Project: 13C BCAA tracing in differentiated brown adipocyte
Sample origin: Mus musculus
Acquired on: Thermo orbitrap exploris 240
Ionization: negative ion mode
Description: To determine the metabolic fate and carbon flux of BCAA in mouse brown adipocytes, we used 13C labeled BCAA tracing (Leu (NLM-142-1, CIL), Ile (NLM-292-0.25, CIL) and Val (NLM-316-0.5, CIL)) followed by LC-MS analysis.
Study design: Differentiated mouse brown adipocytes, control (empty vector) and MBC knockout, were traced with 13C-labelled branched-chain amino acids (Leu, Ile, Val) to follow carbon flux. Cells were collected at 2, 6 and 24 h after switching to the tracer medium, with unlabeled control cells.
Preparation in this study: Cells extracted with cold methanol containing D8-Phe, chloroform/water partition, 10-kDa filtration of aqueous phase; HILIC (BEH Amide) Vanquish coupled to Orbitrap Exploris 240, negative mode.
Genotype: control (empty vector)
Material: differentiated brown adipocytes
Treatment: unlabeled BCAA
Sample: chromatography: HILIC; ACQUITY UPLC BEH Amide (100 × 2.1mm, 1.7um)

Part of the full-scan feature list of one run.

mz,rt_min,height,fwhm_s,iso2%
144.9700,3.41,5.6e5,24,-
123.9493,3.41,3.5e5,24,-
125.9464,3.41,3.4e5,23,-
370.1075,3.41,3.4e5,3,-
229.1346,3.41,3.3e5,3,-
498.9907,3.41,2.2e5,23,-
108.9198,3.41,2.1e5,24,-
837.3410,3.41,2.1e5,23,-
695.3332,3.41,2.0e5,23,-
694.6674,3.41,1.9e5,24,67
462.9892,3.41,1.9e5,18,-
840.0040,3.41,1.7e5,24,-
836.6756,3.41,1.7e5,24,-
694.0016,3.41,1.6e5,24,-
783.0060,3.41,1.4e5,20,-
198.0176,3.41,1.4e5,23,-
269.0507,3.41,1.4e5,7,-
693.3362,3.41,1.3e5,22,-
347.0814,3.41,1.2e5,3,-
801.3399,3.41,9.8e4,4,-
204.0538,3.41,9.4e4,8,-
299.9857,3.41,9.4e4,19,-
783.6717,3.41,8.8e4,25,-
835.0119,3.41,8.7e4,14,-
501.6533,3.41,8.4e4,6,-
407.9887,3.41,8.4e4,9,-
305.9769,3.41,8.1e4,17,-
358.9796,3.41,7.8e4,18,-
490.4894,3.41,7.6e4,21,-
328.4845,3.43,2.5e5,20,-
329.4831,3.43,2.4e5,25,-
836.0099,3.43,2.3e5,24,-
497.6594,3.43,1.8e5,22,-
499.6563,3.43,1.8e5,18,-
250.9765,3.43,1.5e5,17,-
784.3381,3.43,1.3e5,11,-
136.8632,3.43,1.1e5,5,-
500.9877,3.43,1.0e5,21,-
194.0459,3.43,9.5e4,3,-
91.9667,3.43,9.1e4,22,-
460.9921,3.43,8.9e4,25,-
676.9990,3.43,7.7e4,13,-
165.0768,3.44,8.4e5,9,-
89.9697,3.44,6.3e5,24,-
281.0547,3.44,5.0e5,7,34
301.9828,3.44,2.2e5,21,-
838.6726,3.44,1.6e5,24,-
500.3220,3.44,1.5e5,24,-
251.0402,3.44,1.2e5,7,-
692.6704,3.44,7.8e4,24,-
333.0917,3.45,2.2e5,4,-
106.9228,3.45,2.0e5,24,-
496.9936,3.45,9.9e4,24,-
835.3445,3.45,9.5e4,24,-
838.0070,3.47,2.7e5,24,-
498.3251,3.47,1.9e5,22,-
190.0371,3.48,8.7e5,16,-
464.9865,3.48,9.9e4,25,-
157.0273,3.49,8.6e5,7,33
288.0858,3.51,6.7e5,10,30
225.0245,3.51,3.7e5,7,-
181.0718,3.51,2.3e5,7,-
245.1032,3.51,1.3e5,4,-
121.0507,3.51,9.0e4,7,-
224.0280,3.51,8.4e4,8,-
324.0858,3.54,8.2e4,7,-
697.3300,3.55,9.6e4,21,-
188.9516,3.56,5.0e5,20,67
158.9104,3.56,1.5e5,7,-
229.1346,3.58,2.6e5,3,-
370.1076,3.58,8.8e4,4,-
303.0855,3.58,8.7e4,9,-
840.6698,3.58,7.7e4,17,-
115.0401,3.59,3.1e5,22,-
252.9417,3.59,2.2e5,14,-
136.8632,3.59,1.9e5,8,-
838.5062,3.59,1.1e5,15,44
836.5088,3.59,9.7e4,24,-
254.9387,3.59,9.1e4,15,-
204.0699,3.61,2.3e5,3,-
330.9191,3.61,1.6e5,17,-
177.9985,3.61,1.1e5,13,-
837.5078,3.61,1.0e5,22,-
132.8679,3.63,7.6e5,21,-
170.9854,3.63,1.4e5,3,-
174.9642,3.65,1.6e5,17,-
837.0084,3.65,1.5e5,24,-
198.9545,3.66,2.6e5,13,-
206.0822,3.67,8.8e4,4,-
132.8679,3.70,8.5e5,4,-
156.9123,3.70,6.6e5,12,-
165.0193,3.70,4.3e5,8,-
88.0040,3.70,2.4e5,12,-
158.9103,3.70,2.4e5,9,-
116.0354,3.70,2.2e5,10,-
136.8633,3.70,2.2e5,8,-
194.9886,3.70,1.1e5,11,-
173.0819,3.70,8.6e4,9,-
129.0558,3.72,6.9e5,18,-
128.0354,3.72,5.4e5,8,-
117.0194,3.72,5.2e5,11,-
134.8650,3.72,4.3e5,18,-
112.9993,3.72,4.1e5,12,-
134.8662,3.72,2.2e5,29,-
145.0507,3.72,1.8e5,9,-
244.9855,3.72,1.3e5,10,-
131.0350,3.72,1.3e5,9,-
344.9787,3.72,1.0e5,10,-
144.9919,3.72,9.7e4,13,-
102.0197,3.72,9.5e4,8,-
786.3347,3.72,9.2e4,6,-
118.9926,3.73,6.2e5,10,-
117.0582,3.73,5.8e5,3,-
168.9894,3.73,5.1e5,12,-
202.0725,3.73,4.6e5,5,-
117.0588,3.73,4.1e5,3,-
75.0088,3.73,3.5e5,17,-
202.0849,3.73,2.9e5,10,-
212.9793,3.73,2.8e5,14,-
74.0247,3.73,2.7e5,3,-
267.0909,3.73,2.4e5,3,-
84.9906,3.73,1.8e5,12,-
160.9076,3.73,1.2e5,15,-
187.0977,3.73,1.0e5,10,-
128.0102,3.73,8.5e4,8,-
362.9693,3.73,8.5e4,8,-
164.0353,3.73,8.4e4,10,-
114.9207,3.73,8.2e4,11,-
126.0309,3.73,8.1e4,16,-
134.8947,3.74,1.1e6,5,-
94.9251,3.74,9.9e5,4,-
193.0134,3.74,5.9e5,4,-
171.8317,3.74,4.7e5,6,-
332.0593,3.74,4.4e5,3,-
358.1271,3.74,4.2e5,3,-
137.9867,3.74,4.1e5,4,-
136.8917,3.74,4.0e5,5,-
290.0632,3.74,3.7e5,4,-
170.0240,3.74,3.7e5,3,-
275.1039,3.74,3.2e5,3,-
323.0403,3.74,2.8e5,4,-
165.8374,3.74,2.7e5,4,-
163.8403,3.74,2.4e5,3,-
202.0739,3.74,2.3e5,6,-
365.0147,3.74,2.2e5,4,-
173.8291,3.74,2.0e5,6,-
251.0808,3.74,1.9e5,3,-
96.9698,3.74,1.8e5,7,-
108.9020,3.74,1.8e5,4,-
146.8668,3.74,1.7e5,3,-
223.0216,3.74,1.7e5,4,-
159.0299,3.74,1.6e5,4,-
261.0553,3.74,1.6e5,3,-
199.0590,3.74,1.4e5,3,-
172.0210,3.74,1.4e5,3,-
332.0385,3.74,1.4e5,3,-
96.9221,3.74,1.4e5,4,-
258.0555,3.74,1.4e5,4,-
205.0290,3.74,1.4e5,3,-
287.0635,3.74,1.3e5,5,-
368.0146,3.74,1.3e5,3,-
226.0125,3.74,1.3e5,4,-
203.0855,3.74,1.3e5,4,-
360.1241,3.74,1.3e5,3,-
135.8948,3.74,1.3e5,5,-
334.0563,3.74,1.2e5,3,-
438.0744,3.74,1.2e5,3,-
144.8698,3.74,1.2e5,3,-
227.0674,3.74,1.1e5,3,-
290.0454,3.74,1.1e5,3,-
160.9355,3.74,1.1e5,6,-
197.0569,3.74,1.0e5,7,-
79.9573,3.74,1.0e5,6,-
197.0934,3.74,1.0e5,7,-
110.8991,3.74,1.0e5,4,-
194.9061,3.74,9.9e4,10,-
281.2488,3.74,9.5e4,18,-
325.0374,3.74,9.3e4,4,-
161.0356,3.74,8.4e4,17,-
256.0410,3.74,8.2e4,4,-
367.0117,3.74,7.8e4,5,-
122.9758,3.76,1.0e6,9,-
255.2331,3.76,5.4e5,56,-
202.0826,3.76,4.8e5,5,-
283.2644,3.76,3.6e5,28,-
255.0624,3.76,3.6e5,3,-
274.0701,3.76,2.9e5,10,-
202.0863,3.76,2.7e5,4,-
116.9286,3.76,1.7e5,8,-
153.9816,3.76,1.6e5,7,-
202.0881,3.76,1.1e5,7,-
193.0643,3.76,8.8e4,4,-
224.0331,3.76,8.7e4,6,-
170.8333,3.76,8.2e4,42,-
83.0250,3.76,8.0e4,34,-
119.9761,3.76,7.7e4,11,-
119.9470,3.77,5.9e5,26,-
250.0254,3.77,2.4e5,3,-
106.0411,3.77,2.2e5,36,-
121.9441,3.77,1.8e5,27,-
223.0824,3.77,1.1e5,5,-
166.0146,3.77,1.0e5,39,-
177.9056,3.77,9.5e4,11,-
356.1031,3.77,9.2e4,31,-
554.3469,3.78,1.5e5,7,-
274.1299,3.78,1.1e5,3,-
177.0407,3.78,8.0e4,19,-
111.0201,3.80,4.9e5,43,-
266.0284,3.80,2.4e5,4,-
239.0094,3.80,2.2e5,4,-
163.0401,3.80,9.4e4,4,-
350.0586,3.80,8.7e4,11,-
112.9878,3.81,1.1e6,3,-
103.0401,3.81,9.7e5,4,-
163.0513,3.81,1.3e5,5,-
207.9534,3.81,8.7e4,25,-
178.0507,3.83,1.8e5,4,-
201.0671,3.83,1.1e5,8,-
305.0968,3.83,1.1e5,9,-
164.0579,3.83,1.0e5,5,-
346.0460,3.84,1.6e5,19,-
301.0891,3.84,1.5e5,8,-
141.0172,3.85,1.1e6,6,-
112.0041,3.85,9.8e4,28,-
222.9644,3.85,8.1e4,14,-
436.2833,3.87,4.1e5,4,-
129.0194,3.87,3.1e5,9,-
452.2783,3.87,7.6e4,8,-
109.0408,3.88,1.7e5,39,-
582.3781,3.88,1.0e5,3,-
257.0436,3.88,7.8e4,10,-
188.0929,3.90,6.5e5,4,-
474.0761,3.90,1.4e5,10,-
172.0980,3.90,9.3e4,4,-
224.9622,3.91,2.5e5,4,-
124.9841,3.91,9.4e4,39,-
284.0625,3.91,8.9e4,9,-
139.9846,3.92,3.0e5,4,-
176.0387,3.94,6.8e5,4,-
554.3468,3.94,6.0e5,3,-
557.3212,3.94,1.7e5,3,-
530.3022,3.94,1.2e5,3,-
143.0714,3.95,9.8e4,4,-
173.0455,3.97,5.7e5,4,-
552.3312,3.97,1.5e5,2,-
540.3311,3.97,1.2e5,3,-
480.3098,3.97,7.7e4,3,-
203.0496,3.98,1.5e5,3,-
478.2940,3.98,1.0e5,4,-
190.0544,3.99,8.2e5,3,-
466.2939,3.99,8.1e4,3,-
180.0279,3.99,7.6e4,23,-
73.0295,4.01,4.2e5,17,-
177.9993,4.01,1.8e5,29,-
199.0589,4.01,8.4e4,3,-
452.2783,4.02,2.8e5,3,-
283.0508,4.02,1.7e5,8,-
319.0276,4.02,1.6e5,8,-
215.0329,4.02,1.5e5,5,-
198.9077,4.02,9.2e4,39,-
143.0350,4.03,1.1e5,10,-
180.0336,4.03,1.0e5,3,-
485.0921,4.05,3.9e5,5,6
450.2627,4.05,2.1e5,3,-
133.0507,4.05,2.1e5,6,-
202.0848,4.05,1.4e5,13,-
191.0497,4.05,1.2e5,6,-
182.9886,4.05,1.0e5,40,-
287.0636,4.08,8.0e4,13,-
223.0824,4.09,9.3e4,6,-
325.0891,4.10,6.9e5,10,-
235.1817,4.10,1.2e5,40,-
181.0004,4.12,1.5e5,3,-
209.9491,4.13,7.4e5,37,15
197.0430,4.13,5.2e5,22,-
224.0678,4.13,4.7e5,12,-
298.0701,4.13,4.7e5,5,35
170.0239,4.13,2.6e5,13,-
182.9301,4.13,1.6e5,5,-
226.0834,4.16,3.2e5,5,-
286.1047,4.16,1.4e5,5,-
448.3068,4.16,1.1e5,6,-
258.0555,4.17,2.7e5,6,-
262.0602,4.17,2.3e5,5,-
321.0513,4.17,1.5e5,8,-
252.0879,4.17,1.3e5,3,-
168.9344,4.17,1.1e5,3,-
294.0323,4.17,1.0e5,3,-
110.9758,4.19,9.5e5,3,-
80.9652,4.19,6.9e5,3,-
195.9534,4.19,2.9e5,4,-
165.9428,4.19,2.8e5,4,-
286.0505,4.19,2.3e5,13,-
244.9408,4.19,1.9e5,3,-
144.0303,4.19,1.6e5,3,-
190.8594,4.19,9.7e4,33,-
214.9300,4.19,8.6e4,3,-
186.1136,4.23,2.7e5,4,-
488.0917,4.24,2.3e5,6,8
272.0349,4.27,1.1e5,7,-
116.9725,4.27,8.4e4,38,-
253.0328,4.29,2.4e5,23,-
285.1193,4.29,9.5e4,6,-
192.9586,4.29,8.0e4,31,-
117.0558,4.30,9.5e5,5,-
155.0018,4.30,5.8e5,43,-
267.0736,4.30,2.3e5,5,-
216.9813,4.30,2.1e5,5,-
87.0451,4.30,8.1e4,3,-
172.9579,4.31,1.7e5,15,-
156.9909,4.33,1.4e5,39,-
89.0244,4.34,8.6e5,4,-
129.0194,4.34,2.8e5,9,-
164.0214,4.34,1.1e5,41,-
201.0257,4.34,1.0e5,33,-
299.0064,4.34,7.5e4,12,-
217.0031,4.36,6.0e5,28,-
125.8992,4.36,8.8e4,41,-
147.9466,4.36,7.7e4,14,-
90.0273,4.37,1.8e5,3,-
143.9915,4.37,7.5e4,12,-
179.0554,4.38,1.8e5,3,-
179.9554,4.40,1.1e5,2,-
203.0741,4.41,1.1e6,3,-
115.0207,4.43,6.1e5,5,-
217.0120,4.43,4.0e5,6,-
277.0244,4.43,3.1e5,10,-
223.7984,4.43,2.8e5,9,-
433.1441,4.43,2.6e5,6,-
221.8005,4.43,2.5e5,10,-
214.8329,4.43,2.3e5,6,-
157.1234,4.43,1.8e5,115,-
270.9757,4.43,1.3e5,9,-
293.0337,4.44,1.1e6,4,-
119.0350,4.44,5.6e5,15,-
787.2838,4.44,5.4e5,5,-
288.9862,4.44,5.0e5,8,-
243.9682,4.44,4.3e5,5,-
177.9572,4.44,4.1e5,9,-
114.0197,4.44,2.7e5,37,-
787.3085,4.44,2.6e5,5,-
213.0213,4.44,2.6e5,9,-
212.8348,4.44,2.2e5,11,-
272.0197,4.44,2.1e5,5,-
185.0124,4.44,2.0e5,9,-
192.9982,4.44,1.9e5,7,-
155.0099,4.46,1.1e6,3,-
71.0139,4.46,9.5e5,12,-
225.9267,4.46,3.6e5,22,-
114.0243,4.46,2.6e5,4,-
291.0577,4.46,2.2e5,7,-
267.0724,4.46,1.4e5,9,-
313.0520,4.46,1.4e5,8,-
202.0886,4.47,1.1e6,7,-
307.0351,4.47,3.9e5,9,-
187.0347,4.47,2.4e5,8,-
174.0021,4.49,2.8e5,9,-
121.0295,4.50,2.0e5,116,-
160.0615,4.50,1.8e5,3,-
171.0275,4.51,5.6e5,15,-
189.0576,4.51,3.3e5,14,-
213.0174,4.51,7.8e4,8,-
247.0138,4.53,2.2e5,19,-
253.0329,4.53,1.7e5,39,-
188.0613,4.53,1.2e5,5,-
156.9123,4.53,1.1e5,74,-
210.0174,4.53,7.7e4,7,-
216.9902,4.54,2.6e5,4,-
244.0263,4.54,1.6e5,7,-
134.8947,4.54,1.4e5,7,-
134.0083,4.54,1.1e5,4,-
133.0314,4.54,9.5e4,7,-
212.9793,4.54,9.2e4,85,-
239.9876,4.54,8.9e4,6,-
325.0892,4.56,2.6e5,13,-
214.0156,4.56,1.9e5,5,-
165.9816,4.56,1.4e5,4,-
257.0339,4.56,9.8e4,3,-
434.9915,4.56,9.5e4,4,-
266.0896,4.56,8.5e4,3,-
123.9021,4.57,4.8e5,52,-
189.0405,4.58,3.3e5,3,-
129.0194,4.58,1.9e5,19,-
257.0436,4.58,1.8e5,4,-
167.8366,4.58,8.7e4,9,-
101.0244,4.60,1.1e6,6,-
103.0398,4.60,9.7e5,3,-
284.0625,4.60,3.5e5,9,-
160.0616,4.60,1.9e5,3,-
121.9441,4.60,1.0e5,22,-
73.0295,4.61,8.6e5,2,-
200.0613,4.63,4.6e5,4,-
162.9824,4.63,3.7e5,26,-
215.0538,4.63,1.6e5,3,-
215.0733,4.64,3.4e5,2,-
185.0432,4.64,3.3e5,3,-
251.0746,4.64,1.7e5,17,-
296.0738,4.64,1.6e5,7,-
261.0294,4.64,1.2e5,3,-
164.0387,4.65,4.0e5,7,-
